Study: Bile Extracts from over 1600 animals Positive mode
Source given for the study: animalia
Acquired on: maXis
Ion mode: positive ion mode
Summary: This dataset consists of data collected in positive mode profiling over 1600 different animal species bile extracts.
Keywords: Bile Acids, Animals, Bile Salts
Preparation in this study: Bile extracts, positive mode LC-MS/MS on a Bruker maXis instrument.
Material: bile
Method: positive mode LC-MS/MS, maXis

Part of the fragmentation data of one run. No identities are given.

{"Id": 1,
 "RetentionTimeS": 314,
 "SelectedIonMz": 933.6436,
 "ms2": [[413.302, 13], [414.298, 100], [415.301, 27], [431.312, 13], [432.309, 30], [433.312, 8], [450.319, 9], [466.296, 39], [467.299, 11], [484.361, 10]]}

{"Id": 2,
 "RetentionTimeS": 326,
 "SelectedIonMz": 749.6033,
 "ms2": [[252.267, 5], [282.277, 100], [283.281, 20], [300.288, 11]]}

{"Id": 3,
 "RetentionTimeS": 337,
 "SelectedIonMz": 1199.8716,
 "ms2": [[357.278, 14], [358.279, 6], [415.279, 100], [416.284, 26], [417.286, 4], [433.290, 15], [434.295, 5], [807.576, 5]]}

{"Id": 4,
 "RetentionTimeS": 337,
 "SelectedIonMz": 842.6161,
 "ms2": [[339.267, 9], [395.291, 20], [396.296, 7], [413.302, 11], [414.297, 100], [415.306, 36], [416.314, 8], [432.309, 24], [433.312, 7], [450.319, 6]]}

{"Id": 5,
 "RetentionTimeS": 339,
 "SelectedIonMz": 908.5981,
 "ms2": [[104.105, 22], [184.072, 50], [357.277, 17], [441.336, 9], [457.231, 50], [458.235, 11], [516.304, 100], [517.309, 33], [518.318, 18], [520.336, 19]]}

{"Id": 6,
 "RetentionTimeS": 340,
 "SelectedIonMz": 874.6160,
 "ms2": [[104.104, 15], [184.072, 42], [412.282, 5], [430.294, 6], [464.312, 6], [466.307, 7], [482.322, 100], [483.325, 25], [484.327, 4]]}

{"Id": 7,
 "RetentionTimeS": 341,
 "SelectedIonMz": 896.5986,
 "ms2": [[104.105, 7], [203.177, 4], [361.271, 100], [362.275, 27], [363.278, 4], [414.296, 6], [445.231, 13], [502.291, 12], [504.303, 31], [505.310, 8]]}

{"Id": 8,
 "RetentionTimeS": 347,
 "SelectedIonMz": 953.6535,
 "ms2": [[104.105, 26], [184.072, 96], [361.271, 93], [362.276, 24], [502.291, 100], [503.292, 31], [508.338, 55], [520.339, 98], [521.341, 27], [544.337, 30]]}

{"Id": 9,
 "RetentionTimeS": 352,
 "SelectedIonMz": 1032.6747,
 "ms2": [[216.063, 6], [282.277, 6], [313.271, 100], [314.275, 20], [393.238, 10], [414.297, 4], [436.280, 26], [437.283, 6], [454.290, 82], [455.294, 19]]}

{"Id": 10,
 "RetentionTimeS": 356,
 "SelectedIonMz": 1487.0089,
 "ms2": [[496.334, 100], [497.340, 29], [518.319, 30], [519.319, 12], [522.352, 8], [546.353, 15], [547.358, 7], [991.666, 30], [992.668, 19], [993.676, 8]]}

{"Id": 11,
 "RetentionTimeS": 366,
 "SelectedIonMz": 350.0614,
 "ms2": [[98.971, 7], [134.996, 7], [138.067, 7], [139.070, 10], [140.074, 9], [152.080, 8], [159.114, 11], [209.000, 14], [347.172, 12], [348.297, 100]]}

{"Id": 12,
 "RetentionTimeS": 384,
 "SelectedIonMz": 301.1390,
 "ms2": [[147.031, 7], [149.003, 6], [184.072, 14], [190.964, 6], [253.072, 10], [254.282, 6], [271.085, 23], [272.088, 12], [283.019, 7], [301.141, 100]]}

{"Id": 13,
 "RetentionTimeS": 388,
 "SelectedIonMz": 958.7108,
 "ms2": [[104.105, 13], [184.072, 32], [341.302, 5], [506.360, 5], [524.369, 100], [525.372, 29], [526.372, 5]]}

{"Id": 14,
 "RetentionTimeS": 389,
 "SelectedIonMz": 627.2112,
 "ms2": [[184.072, 6], [301.140, 100], [302.143, 19], [327.079, 4], [349.058, 14], [350.311, 9]]}

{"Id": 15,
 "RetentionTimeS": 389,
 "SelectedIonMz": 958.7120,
 "ms2": [[104.105, 21], [184.072, 75], [185.078, 6], [339.288, 8], [341.304, 15], [457.329, 8], [506.360, 8], [522.346, 8], [524.369, 100], [525.373, 32]]}

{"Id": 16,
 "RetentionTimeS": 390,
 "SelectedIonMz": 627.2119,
 "ms2": [[184.072, 9], [301.139, 100], [302.143, 15], [327.078, 5], [349.058, 14]]}

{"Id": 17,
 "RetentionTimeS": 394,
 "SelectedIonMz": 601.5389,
 "ms2": [[149.130, 5], [163.148, 5], [184.073, 22], [199.022, 6], [247.241, 9], [265.253, 14], [283.261, 7], [301.138, 100], [302.142, 17], [323.254, 10]]}

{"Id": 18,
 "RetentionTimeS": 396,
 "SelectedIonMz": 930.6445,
 "ms2": [[106.049, 8], [155.010, 12], [184.073, 23], [341.303, 100], [342.306, 25], [354.298, 9], [421.271, 24], [508.303, 14], [524.374, 9], [526.311, 18]]}

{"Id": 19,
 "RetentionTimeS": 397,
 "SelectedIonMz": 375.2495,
 "ms2": [[121.101, 65], [135.118, 54], [149.020, 87], [161.130, 70], [184.071, 84], [215.177, 57], [313.300, 68], [318.316, 58], [373.353, 100], [375.245, 92]]}

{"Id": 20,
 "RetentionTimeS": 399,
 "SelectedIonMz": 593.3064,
 "ms2": [[184.075, 5], [245.078, 6], [301.139, 54], [302.143, 11], [315.154, 100], [316.159, 20]]}

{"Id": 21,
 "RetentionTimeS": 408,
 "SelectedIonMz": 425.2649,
 "ms2": [[100.073, 15], [105.068, 7], [124.996, 11], [159.118, 6], [184.070, 100], [185.076, 11], [348.266, 5], [422.371, 8], [423.372, 7], [425.263, 17]]}

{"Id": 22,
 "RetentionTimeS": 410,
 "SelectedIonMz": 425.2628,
 "ms2": [[121.101, 3], [125.001, 4], [175.146, 3], [184.034, 4], [184.073, 41], [199.139, 2], [327.070, 3], [355.250, 2], [365.191, 9], [425.262, 100]]}

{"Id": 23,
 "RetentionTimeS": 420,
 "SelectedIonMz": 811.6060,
 "ms2": [[184.071, 13], [377.265, 100], [378.266, 22]]}

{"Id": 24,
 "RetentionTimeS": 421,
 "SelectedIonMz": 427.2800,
 "ms2": [[95.084, 4], [100.075, 4], [114.067, 6], [124.999, 4], [159.114, 4], [173.129, 3], [184.071, 41], [215.175, 5], [325.195, 7], [427.278, 100]]}

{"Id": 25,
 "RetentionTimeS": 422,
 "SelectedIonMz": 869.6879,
 "ms2": [[175.146, 8], [184.071, 51], [185.076, 8], [339.268, 12], [357.278, 66], [358.284, 14], [399.324, 100], [400.328, 27], [457.279, 10], [457.330, 27]]}

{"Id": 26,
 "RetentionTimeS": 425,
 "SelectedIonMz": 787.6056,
 "ms2": [[184.072, 18], [353.264, 20], [354.269, 5], [457.327, 100], [458.331, 30], [459.333, 6], [475.340, 11]]}

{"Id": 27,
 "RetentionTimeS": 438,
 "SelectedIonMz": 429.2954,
 "ms2": [[105.071, 4], [120.080, 16], [124.997, 9], [145.094, 5], [149.063, 6], [166.085, 12], [184.071, 69], [185.079, 4], [414.287, 4], [429.294, 100]]}

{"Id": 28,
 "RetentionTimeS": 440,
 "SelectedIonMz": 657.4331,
 "ms2": [[121.101, 5], [184.071, 41], [301.139, 100], [302.140, 20], [375.226, 11], [378.293, 6], [379.273, 14]]}

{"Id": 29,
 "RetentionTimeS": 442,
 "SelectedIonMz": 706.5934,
 "ms2": [[184.071, 53], [349.057, 10], [350.301, 100], [351.302, 21], [353.267, 6], [375.227, 10], [379.279, 52], [380.283, 10]]}

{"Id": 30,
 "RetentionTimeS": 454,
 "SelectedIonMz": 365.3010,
 "ms2": [[100.074, 78], [112.071, 48], [138.089, 52], [152.104, 27], [168.073, 27], [168.100, 44], [346.311, 100], [349.316, 25], [363.281, 32], [365.305, 92]]}

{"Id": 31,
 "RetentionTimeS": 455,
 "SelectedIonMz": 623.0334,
 "ms2": [[184.071, 20], [331.954, 13], [393.970, 26], [413.973, 16], [455.986, 24], [475.985, 13], [477.987, 45], [540.003, 100], [558.010, 27], [623.033, 89]]}

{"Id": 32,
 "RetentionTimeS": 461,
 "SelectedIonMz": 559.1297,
 "ms2": [[223.059, 6], [225.058, 8], [227.041, 3], [285.014, 3], [287.007, 4], [299.056, 5], [301.058, 6], [302.063, 4], [357.068, 8], [559.129, 100]]}

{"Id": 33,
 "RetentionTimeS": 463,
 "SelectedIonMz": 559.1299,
 "ms2": [[95.088, 13], [184.070, 42], [223.050, 32], [224.057, 13], [266.245, 13], [301.055, 21], [359.242, 15], [415.282, 15], [557.419, 16], [559.130, 100]]}

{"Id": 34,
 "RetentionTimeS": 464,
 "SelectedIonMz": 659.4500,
 "ms2": [[184.071, 31], [301.140, 100], [302.146, 15], [381.299, 8]]}

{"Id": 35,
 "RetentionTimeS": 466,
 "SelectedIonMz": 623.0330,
 "ms2": [[393.968, 22], [413.973, 18], [415.975, 12], [455.986, 18], [475.992, 23], [477.989, 40], [540.006, 100], [541.011, 12], [558.016, 38], [623.031, 92]]}

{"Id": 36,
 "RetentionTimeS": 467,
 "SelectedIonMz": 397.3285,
 "ms2": [[109.065, 6], [115.030, 8], [126.091, 5], [184.072, 16], [301.104, 5], [301.145, 13], [308.335, 5], [309.160, 5], [327.200, 6], [397.326, 100]]}

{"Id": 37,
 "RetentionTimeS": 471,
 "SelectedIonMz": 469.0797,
 "ms2": [[161.131, 10], [184.072, 100], [200.134, 12], [209.130, 10], [213.162, 15], [227.143, 21], [337.211, 9], [412.288, 16], [454.300, 11], [469.082, 84]]}

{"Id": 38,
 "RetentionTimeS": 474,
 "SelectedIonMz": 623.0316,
 "ms2": [[184.074, 15], [301.140, 16], [393.968, 23], [455.989, 21], [475.991, 22], [477.989, 37], [540.006, 100], [541.005, 20], [558.017, 28], [623.031, 90]]}

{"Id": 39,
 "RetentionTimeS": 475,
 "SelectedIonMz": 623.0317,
 "ms2": [[301.139, 18], [393.967, 18], [413.976, 12], [455.987, 21], [475.985, 21], [477.989, 36], [540.003, 100], [541.010, 12], [558.016, 39], [623.031, 86]]}

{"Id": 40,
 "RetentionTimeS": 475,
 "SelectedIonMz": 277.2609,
 "ms2": [[109.074, 16], [149.022, 100], [277.260, 56]]}

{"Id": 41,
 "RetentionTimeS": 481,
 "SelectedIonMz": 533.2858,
 "ms2": [[131.084, 5], [159.079, 8], [177.086, 6], [184.069, 14], [245.073, 20], [250.179, 5], [329.201, 5], [477.230, 6], [478.224, 6], [533.287, 100]]}

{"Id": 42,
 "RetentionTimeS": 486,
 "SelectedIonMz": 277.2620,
 "ms2": [[95.058, 19], [96.055, 2], [107.057, 2], [108.063, 2], [121.075, 2], [136.098, 2], [149.022, 16], [248.234, 2], [249.232, 1], [277.262, 100]]}

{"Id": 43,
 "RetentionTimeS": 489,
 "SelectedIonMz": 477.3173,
 "ms2": [[135.003, 4], [153.052, 27], [154.053, 4], [184.073, 17], [193.038, 4], [253.069, 7], [365.193, 31], [366.197, 16], [475.499, 11], [477.319, 100]]}

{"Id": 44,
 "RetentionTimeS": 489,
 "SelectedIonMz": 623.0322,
 "ms2": [[393.969, 20], [413.975, 16], [455.989, 21], [475.991, 22], [477.992, 38], [540.006, 100], [558.014, 30], [620.095, 18], [621.094, 28], [623.033, 85]]}

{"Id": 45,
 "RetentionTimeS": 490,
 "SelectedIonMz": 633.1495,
 "ms2": [[223.064, 4], [225.051, 3], [285.010, 3], [287.009, 2], [301.056, 3], [355.072, 4], [357.065, 6], [358.069, 3], [361.024, 3], [633.149, 100]]}

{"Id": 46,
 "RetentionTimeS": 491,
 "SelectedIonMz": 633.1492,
 "ms2": [[184.072, 3], [223.062, 4], [225.043, 4], [299.061, 4], [301.058, 4], [355.069, 3], [356.070, 3], [357.067, 7], [358.065, 3], [633.150, 100]]}

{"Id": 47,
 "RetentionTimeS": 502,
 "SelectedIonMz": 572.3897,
 "ms2": [[202.117, 31], [230.120, 11], [248.127, 30], [266.139, 58], [288.124, 18], [400.250, 24], [460.265, 28], [461.274, 14], [512.371, 27], [572.391, 100]]}

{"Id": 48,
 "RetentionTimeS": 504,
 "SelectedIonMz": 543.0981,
 "ms2": [[184.069, 8], [200.946, 4], [204.083, 4], [225.044, 5], [256.264, 12], [283.266, 4], [284.292, 4], [311.293, 13], [540.526, 7], [543.096, 100]]}

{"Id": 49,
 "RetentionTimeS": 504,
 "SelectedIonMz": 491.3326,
 "ms2": [[184.070, 50], [213.144, 14], [267.094, 23], [285.229, 13], [288.127, 12], [379.121, 15], [379.210, 100], [380.203, 31], [488.298, 71], [489.302, 39]]}

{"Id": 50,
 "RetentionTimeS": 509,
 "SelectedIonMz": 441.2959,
 "ms2": [[121.100, 5], [145.100, 7], [184.071, 16], [230.201, 5], [315.130, 9], [315.157, 16], [316.151, 5], [341.298, 9], [439.357, 6], [441.294, 100]]}

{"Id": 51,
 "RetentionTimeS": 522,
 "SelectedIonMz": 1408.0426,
 "ms2": [[184.072, 100], [185.075, 6], [703.574, 6], [704.522, 88], [705.526, 37], [706.530, 9], [718.548, 4], [1408.047, 31]]}

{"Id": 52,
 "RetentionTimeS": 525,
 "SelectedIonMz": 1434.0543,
 "ms2": [[184.071, 100], [185.076, 7], [703.574, 7], [704.520, 49], [705.525, 19], [726.498, 5], [730.536, 47], [731.539, 22], [732.537, 6], [1434.059, 42]]}

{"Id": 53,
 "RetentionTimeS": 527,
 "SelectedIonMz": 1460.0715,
 "ms2": [[184.072, 100], [725.556, 7], [726.499, 11], [730.538, 93], [731.541, 41], [732.545, 11], [752.521, 14], [753.527, 7], [1458.064, 6], [1460.077, 45]]}

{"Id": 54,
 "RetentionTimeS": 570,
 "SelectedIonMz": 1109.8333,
 "ms2": [[184.070, 95], [185.074, 14], [695.470, 15], [732.563, 60], [733.536, 15], [733.576, 16], [754.540, 100], [755.488, 17], [755.541, 31], [756.547, 20]]}

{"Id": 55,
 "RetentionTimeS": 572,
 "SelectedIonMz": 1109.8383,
 "ms2": [[184.074, 100], [695.481, 7], [728.511, 7], [732.557, 33], [733.553, 18], [754.407, 7], [754.545, 68], [755.469, 7], [755.556, 29], [756.550, 9]]}

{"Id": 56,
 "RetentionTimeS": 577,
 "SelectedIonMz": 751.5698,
 "ms2": [[146.979, 100], [184.071, 14], [439.220, 6], [549.486, 45], [550.485, 10], [571.466, 64], [572.472, 17], [695.458, 44], [696.459, 13], [751.568, 16]]}

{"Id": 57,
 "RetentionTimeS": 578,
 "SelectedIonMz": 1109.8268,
 "ms2": [[184.071, 100], [695.465, 12], [728.517, 22], [729.543, 8], [732.557, 60], [733.551, 36], [734.561, 10], [754.536, 92], [755.537, 52], [756.540, 15]]}

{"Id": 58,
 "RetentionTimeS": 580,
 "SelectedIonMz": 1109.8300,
 "ms2": [[146.980, 8], [184.073, 100], [185.073, 9], [695.470, 14], [728.515, 16], [732.553, 45], [733.566, 27], [754.538, 95], [755.538, 36], [756.547, 7]]}

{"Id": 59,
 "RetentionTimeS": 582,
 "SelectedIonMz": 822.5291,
 "ms2": [[146.981, 90], [164.991, 10], [184.073, 100], [549.494, 23], [571.473, 33], [572.469, 16], [695.464, 42], [754.544, 84], [755.544, 34], [756.539, 15]]}

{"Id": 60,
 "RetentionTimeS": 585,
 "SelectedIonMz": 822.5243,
 "ms2": [[146.980, 100], [184.073, 84], [549.486, 14], [571.473, 44], [572.468, 29], [695.370, 10], [695.456, 66], [696.459, 33], [754.529, 92], [755.540, 47]]}

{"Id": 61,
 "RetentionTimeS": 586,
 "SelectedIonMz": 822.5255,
 "ms2": [[146.980, 97], [184.071, 100], [549.492, 26], [571.470, 45], [695.399, 14], [695.463, 64], [696.453, 19], [696.489, 18], [754.536, 87], [755.542, 45]]}

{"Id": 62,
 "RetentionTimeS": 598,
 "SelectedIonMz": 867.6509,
 "ms2": [[144.105, 3], [184.068, 6], [242.085, 2], [341.306, 2], [619.459, 3], [621.467, 3], [621.518, 3], [804.500, 2], [804.544, 2], [867.650, 100]]}

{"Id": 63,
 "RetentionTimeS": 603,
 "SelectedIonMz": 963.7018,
 "ms2": [[184.015, 3], [307.230, 3], [308.259, 3], [755.545, 3], [771.476, 3], [963.714, 100]]}

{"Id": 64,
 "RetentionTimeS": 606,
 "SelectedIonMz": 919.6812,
 "ms2": [[146.979, 8], [152.120, 4], [184.071, 11], [308.267, 7], [721.515, 3], [754.531, 4], [780.499, 4], [780.547, 11], [781.572, 5], [919.683, 100]]}

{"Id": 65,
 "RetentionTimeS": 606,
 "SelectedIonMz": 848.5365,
 "ms2": [[146.981, 100], [184.071, 29], [298.163, 18], [597.478, 61], [598.492, 30], [721.477, 65], [722.466, 26], [780.546, 86], [781.552, 44], [782.561, 16]]}

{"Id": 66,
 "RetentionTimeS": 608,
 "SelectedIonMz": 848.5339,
 "ms2": [[146.979, 100], [184.070, 39], [298.157, 20], [575.506, 28], [597.479, 72], [598.489, 22], [721.461, 54], [722.477, 24], [780.553, 99], [781.544, 59]]}

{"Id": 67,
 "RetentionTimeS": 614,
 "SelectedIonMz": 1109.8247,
 "ms2": [[184.035, 14], [184.072, 100], [185.075, 16], [695.468, 11], [728.526, 24], [729.526, 13], [732.555, 60], [733.562, 28], [754.537, 83], [755.545, 44]]}

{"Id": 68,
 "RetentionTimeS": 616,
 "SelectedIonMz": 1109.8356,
 "ms2": [[184.074, 100], [695.472, 15], [728.533, 18], [729.518, 11], [732.556, 54], [733.560, 29], [754.533, 99], [755.542, 47], [756.543, 13], [780.567, 18]]}

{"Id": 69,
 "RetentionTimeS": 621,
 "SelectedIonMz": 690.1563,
 "ms2": [[184.071, 18], [355.073, 8], [358.065, 9], [360.029, 8], [361.012, 9], [361.038, 11], [362.020, 10], [549.484, 16], [550.480, 10], [690.157, 100]]}

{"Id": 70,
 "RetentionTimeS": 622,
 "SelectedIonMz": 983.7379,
 "ms2": [[146.981, 9], [309.278, 6], [352.138, 4], [353.317, 4], [728.504, 4], [911.023, 4], [983.738, 100]]}

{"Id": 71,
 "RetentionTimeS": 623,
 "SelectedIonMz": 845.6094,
 "ms2": [[146.980, 59], [184.074, 52], [279.090, 23], [297.095, 29], [298.162, 23], [597.477, 39], [721.475, 29], [780.544, 49], [781.547, 18], [845.610, 100]]}

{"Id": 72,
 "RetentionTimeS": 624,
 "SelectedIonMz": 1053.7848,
 "ms2": [[146.981, 16], [309.286, 16], [695.466, 28], [696.462, 14], [728.517, 15], [754.529, 61], [755.508, 21], [756.541, 17], [780.543, 27], [1053.777, 100]]}

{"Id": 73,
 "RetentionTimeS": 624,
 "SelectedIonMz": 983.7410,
 "ms2": [[146.979, 7], [184.070, 12], [284.269, 7], [369.151, 7], [721.424, 8], [721.470, 10], [780.544, 8], [983.746, 100]]}

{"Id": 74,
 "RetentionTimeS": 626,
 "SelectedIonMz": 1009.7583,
 "ms2": [[126.121, 1], [184.068, 2], [195.115, 1], [309.282, 4], [310.305, 2], [571.451, 1], [722.499, 2], [755.552, 2], [756.543, 2], [1009.757, 100]]}

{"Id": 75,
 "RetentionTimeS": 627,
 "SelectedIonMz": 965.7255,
 "ms2": [[178.099, 1], [184.069, 1], [309.277, 6], [310.282, 5], [439.213, 1], [643.548, 1], [648.499, 2], [780.560, 2], [963.643, 1], [965.726, 100]]}

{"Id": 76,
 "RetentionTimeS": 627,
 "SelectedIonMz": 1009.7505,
 "ms2": [[146.979, 3], [184.072, 8], [309.269, 8], [310.307, 3], [745.471, 3], [754.507, 3], [754.586, 3], [755.541, 3], [1006.797, 3], [1009.753, 100]]}

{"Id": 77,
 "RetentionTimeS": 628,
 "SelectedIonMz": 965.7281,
 "ms2": [[146.979, 2], [309.276, 5], [310.245, 1], [310.280, 3], [415.217, 1], [780.570, 1], [965.729, 100]]}

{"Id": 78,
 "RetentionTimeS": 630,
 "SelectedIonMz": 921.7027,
 "ms2": [[146.963, 1], [146.978, 1], [298.160, 2], [309.270, 4], [310.277, 4], [311.285, 2], [577.465, 1], [781.547, 2], [782.568, 1], [921.695, 100]]}

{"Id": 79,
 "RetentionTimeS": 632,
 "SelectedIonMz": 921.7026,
 "ms2": [[146.975, 1], [184.064, 1], [298.164, 2], [309.277, 3], [310.283, 1], [311.283, 2], [599.491, 1], [754.540, 1], [919.681, 1], [921.702, 100]]}

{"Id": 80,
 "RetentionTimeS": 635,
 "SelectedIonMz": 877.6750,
 "ms2": [[146.981, 3], [184.070, 7], [298.150, 7], [299.155, 2], [310.291, 2], [387.299, 2], [622.504, 3], [746.473, 4], [806.550, 2], [877.670, 100]]}

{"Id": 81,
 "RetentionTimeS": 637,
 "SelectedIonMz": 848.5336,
 "ms2": [[146.980, 71], [298.154, 16], [575.493, 26], [597.478, 50], [598.488, 17], [721.477, 49], [722.480, 26], [780.548, 100], [781.551, 42], [782.556, 15]]}

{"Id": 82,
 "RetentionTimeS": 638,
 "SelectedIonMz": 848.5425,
 "ms2": [[146.979, 85], [575.504, 27], [576.509, 13], [597.490, 61], [598.488, 34], [721.477, 64], [722.461, 24], [780.552, 100], [781.560, 49], [782.553, 23]]}

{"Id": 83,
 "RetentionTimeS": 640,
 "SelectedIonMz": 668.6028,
 "ms2": [[97.068, 3], [311.294, 23], [312.321, 6], [666.588, 4], [668.599, 100]]}

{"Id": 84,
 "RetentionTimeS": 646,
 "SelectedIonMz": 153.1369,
 "ms2": [[96.077, 12], [98.080, 3], [111.088, 6], [112.090, 5], [125.109, 6], [137.108, 5], [144.088, 3], [151.124, 4], [153.135, 100]]}

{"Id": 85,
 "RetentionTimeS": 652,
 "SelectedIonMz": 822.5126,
 "ms2": [[146.978, 21], [184.070, 100], [185.076, 9], [571.473, 13], [572.458, 5], [635.478, 6], [695.451, 7], [696.462, 5], [754.525, 11], [755.535, 6]]}

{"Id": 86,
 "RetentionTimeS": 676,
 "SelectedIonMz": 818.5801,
 "ms2": [[146.980, 46], [184.072, 100], [185.079, 8], [613.531, 8], [635.505, 28], [636.524, 12], [754.545, 10], [757.513, 7], [759.497, 17], [760.496, 7]]}

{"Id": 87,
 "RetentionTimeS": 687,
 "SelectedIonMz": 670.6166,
 "ms2": [[110.102, 2], [311.295, 2], [312.289, 2], [667.362, 1], [670.616, 100]]}

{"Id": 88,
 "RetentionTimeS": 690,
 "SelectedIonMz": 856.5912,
 "ms2": [[146.981, 92], [184.074, 80], [651.501, 9], [651.541, 15], [673.525, 100], [674.525, 36], [675.520, 11], [797.513, 56], [798.515, 42], [856.588, 52]]}

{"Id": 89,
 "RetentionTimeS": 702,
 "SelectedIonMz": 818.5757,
 "ms2": [[146.981, 65], [184.076, 100], [327.284, 9], [613.522, 11], [635.412, 9], [635.509, 53], [636.515, 34], [759.507, 31], [760.542, 9], [818.583, 26]]}

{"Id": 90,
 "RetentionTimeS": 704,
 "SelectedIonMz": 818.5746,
 "ms2": [[146.981, 98], [184.073, 100], [571.477, 11], [613.528, 15], [635.506, 46], [636.498, 19], [637.515, 9], [759.493, 26], [760.509, 22], [818.567, 28]]}

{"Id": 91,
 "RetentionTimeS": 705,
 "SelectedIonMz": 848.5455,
 "ms2": [[146.979, 50], [184.071, 19], [576.502, 13], [597.490, 44], [598.493, 16], [721.478, 46], [722.487, 16], [780.557, 100], [781.558, 43], [782.562, 18]]}

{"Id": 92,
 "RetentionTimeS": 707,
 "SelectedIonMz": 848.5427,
 "ms2": [[146.979, 79], [184.073, 12], [575.502, 23], [597.477, 69], [598.485, 18], [599.490, 15], [721.479, 36], [780.555, 100], [781.521, 32], [781.556, 31]]}

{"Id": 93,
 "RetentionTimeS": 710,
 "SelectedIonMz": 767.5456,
 "ms2": [[146.981, 13], [184.072, 100], [185.077, 7], [597.492, 5], [625.520, 9], [721.472, 5], [754.531, 5], [758.577, 5]]}

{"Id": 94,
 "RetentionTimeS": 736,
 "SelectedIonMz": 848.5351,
 "ms2": [[146.979, 98], [597.481, 52], [599.498, 40], [721.474, 58], [722.479, 24], [723.489, 49], [780.547, 100], [781.551, 44], [782.560, 99], [783.567, 35]]}

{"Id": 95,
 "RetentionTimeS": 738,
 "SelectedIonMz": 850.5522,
 "ms2": [[146.980, 92], [597.480, 27], [599.498, 40], [721.478, 32], [723.489, 49], [724.494, 22], [780.549, 56], [781.552, 32], [782.564, 100], [783.567, 40]]}

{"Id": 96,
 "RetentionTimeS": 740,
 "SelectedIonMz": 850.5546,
 "ms2": [[146.980, 100], [577.516, 21], [597.486, 34], [599.499, 39], [721.481, 28], [723.493, 47], [780.550, 49], [781.557, 31], [782.564, 90], [783.568, 35]]}

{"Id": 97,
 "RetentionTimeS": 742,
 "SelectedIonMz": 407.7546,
 "ms2": [[124.998, 31], [163.014, 74], [181.027, 22], [184.073, 47], [333.151, 24], [335.166, 70], [336.170, 20], [337.173, 27], [353.179, 35], [355.193, 100]]}

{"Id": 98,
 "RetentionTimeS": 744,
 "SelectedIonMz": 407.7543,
 "ms2": [[124.998, 31], [163.014, 79], [181.023, 27], [184.071, 59], [189.005, 28], [331.214, 35], [335.166, 90], [337.176, 32], [353.176, 29], [355.190, 100]]}

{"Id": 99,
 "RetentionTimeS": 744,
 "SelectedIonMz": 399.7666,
 "ms2": [[124.998, 15], [163.014, 29], [184.072, 24], [319.194, 15], [331.212, 38], [337.203, 71], [338.205, 15], [339.219, 100], [340.222, 19], [357.229, 40]]}

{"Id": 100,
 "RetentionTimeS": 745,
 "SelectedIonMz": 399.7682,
 "ms2": [[124.999, 15], [163.014, 26], [184.070, 14], [313.204, 14], [331.214, 36], [337.202, 79], [338.206, 18], [339.219, 100], [340.224, 21], [357.229, 48]]}

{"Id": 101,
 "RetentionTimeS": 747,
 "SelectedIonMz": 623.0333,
 "ms2": [[331.952, 16], [393.970, 27], [413.974, 17], [415.972, 18], [455.988, 23], [475.994, 27], [477.991, 42], [540.006, 100], [558.017, 38], [623.031, 96]]}

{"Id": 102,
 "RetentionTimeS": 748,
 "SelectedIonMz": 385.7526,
 "ms2": [[124.996, 20], [163.012, 24], [184.072, 22], [311.187, 100], [312.189, 17], [313.205, 40], [329.200, 59], [331.215, 98], [332.218, 20], [339.222, 23]]}

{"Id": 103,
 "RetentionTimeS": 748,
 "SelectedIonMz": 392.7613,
 "ms2": [[124.998, 31], [163.016, 44], [307.135, 24], [317.198, 29], [325.204, 100], [327.160, 68], [331.215, 48], [339.217, 88], [343.210, 44], [357.229, 49]]}

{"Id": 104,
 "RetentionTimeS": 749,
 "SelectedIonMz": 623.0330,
 "ms2": [[393.971, 22], [413.979, 20], [415.974, 21], [455.987, 21], [475.990, 22], [477.989, 45], [540.006, 100], [541.009, 14], [558.019, 35], [623.032, 94]]}

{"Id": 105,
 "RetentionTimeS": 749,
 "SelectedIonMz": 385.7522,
 "ms2": [[124.999, 15], [163.013, 24], [184.074, 20], [311.189, 88], [313.199, 27], [327.072, 15], [329.200, 62], [331.215, 100], [332.222, 15], [339.215, 16]]}

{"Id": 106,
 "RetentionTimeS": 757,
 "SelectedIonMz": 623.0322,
 "ms2": [[331.950, 14], [393.971, 21], [413.976, 13], [415.970, 15], [455.986, 18], [475.995, 24], [477.989, 39], [540.005, 100], [558.016, 31], [623.031, 84]]}

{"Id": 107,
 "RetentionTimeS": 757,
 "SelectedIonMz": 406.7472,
 "ms2": [[163.014, 41], [184.070, 39], [327.159, 28], [333.151, 37], [335.160, 100], [336.163, 32], [337.167, 19], [337.188, 19], [353.172, 25], [355.194, 74]]}

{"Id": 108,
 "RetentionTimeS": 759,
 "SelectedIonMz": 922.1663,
 "ms2": [[301.139, 100], [302.145, 11]]}

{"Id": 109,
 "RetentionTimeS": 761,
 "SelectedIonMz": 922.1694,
 "ms2": [[301.138, 100], [302.142, 21]]}

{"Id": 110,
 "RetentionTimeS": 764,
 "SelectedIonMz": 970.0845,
 "ms2": [[207.119, 5], [301.154, 11], [349.057, 100], [350.053, 25], [367.067, 5], [547.792, 5], [575.496, 5], [644.016, 33], [644.962, 5], [698.676, 5]]}

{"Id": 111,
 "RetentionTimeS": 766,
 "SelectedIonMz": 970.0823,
 "ms2": [[135.000, 7], [245.108, 7], [301.139, 14], [302.140, 6], [349.060, 100], [350.070, 24], [351.054, 6], [578.771, 6], [644.017, 35], [645.014, 8]]}

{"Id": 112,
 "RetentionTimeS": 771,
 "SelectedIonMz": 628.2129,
 "ms2": [[226.005, 4], [301.140, 100], [302.147, 26], [349.023, 7], [349.055, 20], [625.032, 5]]}

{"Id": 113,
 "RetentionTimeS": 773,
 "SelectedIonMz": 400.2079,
 "ms2": [[115.948, 9], [115.961, 8], [133.969, 24], [151.978, 14], [256.909, 6], [289.953, 7], [301.138, 100], [302.143, 24], [337.195, 11], [393.977, 8]]}

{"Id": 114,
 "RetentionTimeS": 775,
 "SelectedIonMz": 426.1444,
 "ms2": [[100.037, 7], [100.073, 100], [125.127, 6], [153.070, 10], [188.028, 7], [216.026, 5], [233.037, 9], [251.041, 9], [327.077, 54], [328.082, 11]]}

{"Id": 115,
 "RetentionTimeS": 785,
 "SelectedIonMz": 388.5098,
 "ms2": [[149.019, 7], [153.073, 7], [233.015, 9], [326.987, 6], [327.020, 12], [327.077, 100], [328.020, 7], [328.083, 38], [349.058, 8], [376.002, 6]]}

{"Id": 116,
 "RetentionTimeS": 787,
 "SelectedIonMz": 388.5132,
 "ms2": [[149.020, 12], [230.065, 6], [233.034, 6], [251.044, 11], [301.139, 12], [327.015, 6], [327.075, 100], [328.082, 26], [349.054, 19], [350.055, 6]]}

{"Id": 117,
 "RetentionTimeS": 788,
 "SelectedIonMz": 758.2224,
 "ms2": [[167.056, 47], [184.071, 99], [225.041, 39], [239.094, 56], [299.064, 100], [300.065, 22], [301.057, 22], [355.069, 29], [359.031, 82], [360.025, 21]]}

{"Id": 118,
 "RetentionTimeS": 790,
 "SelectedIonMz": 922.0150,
 "ms2": [[301.138, 65], [302.142, 16], [303.145, 3], [643.994, 5], [789.996, 4], [922.012, 100]]}
